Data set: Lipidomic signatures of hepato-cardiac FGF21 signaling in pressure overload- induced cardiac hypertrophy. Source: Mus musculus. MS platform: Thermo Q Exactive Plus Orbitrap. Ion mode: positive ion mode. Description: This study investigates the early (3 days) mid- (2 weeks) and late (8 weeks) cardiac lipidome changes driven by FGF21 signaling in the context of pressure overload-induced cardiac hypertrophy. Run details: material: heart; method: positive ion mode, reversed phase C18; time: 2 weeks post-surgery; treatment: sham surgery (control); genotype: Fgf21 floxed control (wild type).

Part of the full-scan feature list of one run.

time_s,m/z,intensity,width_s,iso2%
256,874.5362,2.3e5,6,-
257,778.5387,7.3e5,9,-
257,496.4726,2.2e5,5,-
257,807.5734,7.5e4,70,-
258,796.5490,1.0e5,7,-
259,832.5124,1.1e5,14,-
259,707.5939,2.0e6,5,9
259,354.2998,1.9e6,5,-
261,1006.7663,1.5e6,5,21
261,336.2595,2.6e5,6,-
261,900.5594,2.0e5,5,-
261,905.5147,1.3e5,6,-
262,623.5034,2.4e5,5,-
262,597.4877,1.3e5,5,-
262,425.4905,1.0e5,123,-
263,850.5955,2.6e5,13,16
263,195.1226,1.4e5,7,-
264,752.5223,2.2e5,9,-
265,340.3202,4.8e5,5,-
265,848.5792,2.8e5,9,-
265,867.5935,9.4e4,22,-
265,836.5430,9.0e4,6,-
265,691.5379,7.6e4,5,-
265,787.5954,2.3e5,5,28
265,580.5141,1.4e5,5,-
265,858.5273,1.1e5,13,-
267,823.6047,1.2e6,5,13
267,412.3053,6.1e5,5,-
267,514.5343,5.7e5,8,-
267,693.5409,4.0e5,5,-
267,424.4872,3.7e5,122,-
267,935.5129,1.5e5,7,-
267,195.1224,1.5e5,5,-
267,814.5594,8.3e4,7,-
268,850.5350,1.2e6,7,7
268,776.2322,2.7e5,5,44
268,706.5826,1.0e5,9,-
268,866.5098,9.3e4,6,-
268,918.5224,8.1e4,7,-
268,908.4935,7.2e4,6,-
268,803.2435,7.2e4,3,-
269,886.6066,1.7e5,6,-
269,760.4914,1.2e5,10,-
270,810.5074,8.4e5,6,11
270,876.5593,3.0e5,5,19
270,632.4803,1.7e5,4,-
270,859.5321,1.5e5,7,-
270,475.2971,8.3e4,3,-
270,576.4182,8.2e4,4,-
271,599.5035,4.9e5,5,-
271,728.5225,3.2e5,9,-
271,618.4647,2.8e5,5,-
271,881.5145,1.7e5,6,-
271,832.4884,1.1e5,6,-
273,522.4647,1.4e6,6,-
273,536.4803,9.5e5,6,-
273,435.3595,5.2e5,6,-
273,838.5592,5.0e5,6,13
273,492.4620,4.8e5,5,-
273,480.4175,2.6e5,5,-
273,866.5902,1.9e5,22,-
273,494.4330,1.6e5,4,-
273,508.4488,7.5e4,4,-
273,562.5406,7.4e4,4,-
273,339.2887,3.8e5,6,-
273,385.2733,2.6e5,6,-
273,843.5146,1.5e5,6,-
273,821.5334,7.9e4,5,-
274,752.5380,2.6e5,4,-
274,710.4906,1.7e5,5,-
274,766.5538,1.3e5,5,-
274,724.5067,8.5e4,4,-
275,723.4862,1.5e5,4,-
275,647.4225,7.5e4,4,-
276,717.5542,2.0e5,6,-
277,806.5336,2.1e5,7,-
277,834.5278,8.5e4,10,-
277,820.5491,7.9e4,8,-
278,608.4651,9.6e5,9,6
278,525.4991,6.5e5,5,-
278,539.5148,3.4e5,5,-
278,483.4519,2.6e5,5,-
278,630.4467,7.5e4,8,-
278,824.5803,7.2e4,11,-
279,438.3937,4.9e5,6,-
279,497.4675,1.2e5,5,-
281,647.5031,2.1e5,8,-
281,195.1225,1.5e5,14,-
281,866.5692,1.5e5,7,-
281,868.5098,1.3e5,8,-
281,933.6317,4.0e5,7,16
281,863.5546,3.1e5,7,18
281,947.6476,2.5e5,7,-
281,891.5849,2.4e5,6,18
281,905.6008,2.1e5,6,-
281,512.4668,2.1e5,10,-
281,796.5486,1.6e5,9,-
281,846.5277,1.1e5,8,-
281,904.5803,7.6e4,6,-
282,900.5532,1.4e6,12,16
